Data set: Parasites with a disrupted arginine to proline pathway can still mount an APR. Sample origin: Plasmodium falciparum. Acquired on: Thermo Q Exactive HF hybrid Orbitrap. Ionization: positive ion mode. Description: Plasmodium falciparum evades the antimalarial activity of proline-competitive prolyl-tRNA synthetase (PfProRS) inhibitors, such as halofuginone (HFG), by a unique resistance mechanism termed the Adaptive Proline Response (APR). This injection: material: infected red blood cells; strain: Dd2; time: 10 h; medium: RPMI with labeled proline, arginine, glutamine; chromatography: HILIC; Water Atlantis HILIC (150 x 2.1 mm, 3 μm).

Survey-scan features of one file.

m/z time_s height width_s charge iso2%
138.043 305 9.5e5 2 - -
102.128 305 4.9e5 6 - -
469.270 306 4.7e5 3 1 -
203.052 306 4.4e5 3 - -
441.239 306 9.5e5 3 1 4
342.043 306 6.9e5 21 - -
177.043 306 6.6e5 4 - -
97.028 307 8.2e5 3 - -
742.537 307 2.9e6 3 1 7
143.118 307 1.5e6 5 - -
740.521 307 8.9e5 4 1 -
725.510 307 5.9e5 3 1 -
738.505 307 5.9e5 3 1 -
766.536 307 4.0e5 3 1 -
768.552 307 4.0e5 2 1 -
714.505 307 2.0e6 3 1 -
165.113 307 1.2e6 15 1 -
419.255 307 4.8e5 3 - -
697.478 307 4.6e5 4 1 -
603.534 309 2.7e6 3 1 -
202.071 309 2.5e6 2 1 -
716.521 309 1.5e6 3 1 -
156.065 309 1.4e6 2 1 -
605.550 309 1.2e6 3 1 11
601.519 309 1.2e6 3 1 -
720.553 309 9.2e5 4 1 10
393.239 309 5.5e5 3 - -
575.502 309 3.5e6 3 1 -
718.536 309 2.6e6 3 1 -
599.502 309 2.1e6 3 1 -
625.517 309 9.2e5 3 1 -
278.080 309 8.7e5 2 1 -
205.070 309 7.0e5 2 - -
673.478 309 4.4e5 3 1 -
184.060 309 4.1e5 3 - -
198.185 309 3.1e6 2 - -
223.081 309 2.1e6 2 - -
187.060 309 2.0e6 2 - -
240.107 309 2.0e6 1 - -
169.049 309 1.6e6 2 - -
198.097 309 1.9e6 6 1 -
180.086 309 1.0e6 4 1 -
127.039 309 5.7e5 4 - -
74.096 309 4.0e5 8 - -
187.060 310 3.8e6 1 - -
141.000 310 7.7e5 7 - -
172.133 310 5.7e5 3 - -
168.065 311 1.8e6 6 - -
143.118 311 5.5e5 5 - -
150.055 311 1.2e6 11 - -
669.179 312 6.2e5 17 1 29
74.096 312 5.8e5 3 1 -
168.065 312 1.7e6 3 - -
250.987 312 1.3e6 4 - -
127.039 312 9.9e5 3 - -
491.350 312 7.1e5 3 - -
170.053 312 5.8e5 3 - -
186.221 313 2.1e6 2 - -
157.024 313 7.1e5 4 - -
151.039 313 6.4e5 4 - -
97.028 314 3.3e6 4 - -
250.987 314 1.5e6 3 - -
170.053 314 7.7e5 1 - -
172.133 314 7.4e5 2 - -
268.103 314 1.5e6 6 - -
139.039 314 1.3e6 4 - -
74.096 314 6.4e5 2 - -
141.054 314 2.9e6 3 - -
123.044 314 1.2e6 5 - -
145.049 314 1.5e6 5 - -
83.049 314 4.7e5 5 - -
477.335 315 4.7e5 3 1 -
141.054 315 2.9e6 1 - -
127.039 315 1.6e6 4 - -
505.389 315 4.0e5 4 2 -
97.028 316 4.1e6 3 - -
139.039 316 1.5e6 2 1 -
259.121 316 1.8e6 10 1 -
157.049 316 1.5e6 4 1 -
300.201 316 1.1e6 7 - -
109.028 316 1.0e6 11 - -
170.053 316 1.0e6 3 1 -
95.049 316 8.8e5 6 - -
283.174 316 8.5e5 7 - -
85.028 316 8.4e5 17 - -
83.049 316 6.2e5 2 1 -
196.169 317 3.5e6 14 - -
81.033 317 9.1e5 5 - -
141.000 317 8.5e5 6 - -
74.096 317 7.0e5 3 1 -
199.188 317 6.5e5 17 1 -
123.044 317 1.2e6 2 1 -
206.074 317 5.9e5 7 - -
463.319 317 5.1e5 3 1 -
141.054 317 3.5e6 2 - -
157.049 317 1.5e6 6 - -
118.065 317 1.1e6 18 - -
111.044 318 2.7e6 9 1 -
127.039 318 1.6e6 4 - -
616.175 318 1.6e6 18 1 -
139.039 318 1.4e6 1 - -
168.065 318 1.0e6 2 - -
81.033 318 9.1e5 2 - -
172.133 318 8.3e5 4 - -
286.149 318 3.9e6 9 1 2
145.049 318 1.8e6 3 1 -
151.039 318 8.0e5 8 1 -
102.128 318 5.3e5 10 1 -
97.028 318 3.6e6 6 1 -
115.039 318 4.4e5 12 1 -
194.154 318 4.2e5 22 - -
139.039 319 1.3e6 6 - -
195.088 319 1.1e6 9 1 -
141.000 319 1.0e6 2 - -
81.033 320 7.6e5 3 - -
206.074 320 5.2e5 5 - -
264.076 320 2.6e6 6 - -
168.065 320 7.2e5 4 - -
83.049 320 4.4e5 2 1 -
127.039 320 1.1e6 2 - -
158.027 321 2.7e6 12 - -
186.221 321 1.1e6 5 - -
74.096 321 8.3e5 8 - -
172.133 321 7.9e5 3 - -
216.085 321 1.5e6 16 - -
141.000 321 9.9e5 2 - -
100.075 322 3.5e6 3 - -
111.044 322 1.8e6 2 - -
269.087 322 6.2e5 7 1 -
165.113 322 7.6e5 3 - -
250.987 323 2.2e6 10 - -
157.049 323 1.1e6 1 - -
81.033 323 6.0e5 3 - -
141.000 323 9.1e5 2 - -
193.070 323 5.5e5 3 - -
210.097 323 5.4e5 8 1 -
193.070 324 6.7e5 1 1 -
100.075 325 3.4e6 3 - -
118.065 325 1.0e6 3 - -
527.402 325 5.3e5 4 2 -
279.047 325 5.1e5 13 - -
165.113 325 7.3e5 2 - -
296.045 325 6.2e5 11 - -
169.049 326 3.4e6 3 - -
165.113 326 7.9e5 2 - -
153.077 326 4.4e5 23 - -
196.169 326 3.5e6 12 1 -
236.114 326 6.5e5 32 1 -
172.133 326 9.1e5 11 1 -
74.096 326 8.4e5 2 - -
168.065 326 6.3e5 8 - -
233.063 326 2.3e6 5 1 2
250.987 326 2.1e6 5 - -
228.107 326 1.5e6 8 - -
193.070 326 6.6e5 3 - -
102.128 326 4.5e5 2 - -
216.085 327 1.3e6 7 - -
195.087 327 1.1e6 6 - -
204.086 327 5.3e5 2 - -
100.075 328 3.4e6 2 1 -
118.065 328 1.0e6 3 - -
141.000 328 8.9e5 5 - -
264.076 328 1.0e6 2 - -
102.128 329 4.1e5 4 - -
100.075 329 3.3e6 1 - -
204.086 329 7.5e5 2 - -
100.075 330 3.4e6 1 - -
74.096 330 7.6e5 4 - -
165.113 330 7.4e5 5 - -
100.075 331 3.2e6 2 - -
204.086 331 8.9e5 2 - -
186.221 331 6.3e5 1 - -
199.189 331 6.1e5 1 - -
158.027 331 2.3e6 2 - -
216.085 331 1.1e6 2 - -
774.541 332 3.4e6 4 1 -
100.075 332 3.0e6 8 - -
549.415 332 4.5e5 3 2 -
124.087 333 3.3e6 2 - -
158.027 333 2.1e6 2 - -
216.085 333 1.0e6 2 - -
244.079 333 5.7e5 2 - -
172.133 333 5.0e5 4 - -
186.076 334 5.1e5 2 - -
788.520 334 5.3e5 4 - -
244.079 334 9.9e5 1 - -
118.065 334 7.9e5 2 - -
204.086 334 1.8e6 2 - -
186.076 334 7.7e5 1 - -
138.055 334 5.5e5 1 - -
141.000 335 6.4e5 2 - -
83.616 335 6.0e5 3 - -
738.542 335 6.7e5 3 1 12
790.536 335 1.7e6 3 1 -
244.079 335 1.6e6 1 - -
344.227 335 8.5e5 6 1 -
138.055 336 8.0e5 1 1 -
205.068 336 5.1e5 2 - -
168.065 336 4.4e5 4 - -
198.185 336 3.4e6 2 - -
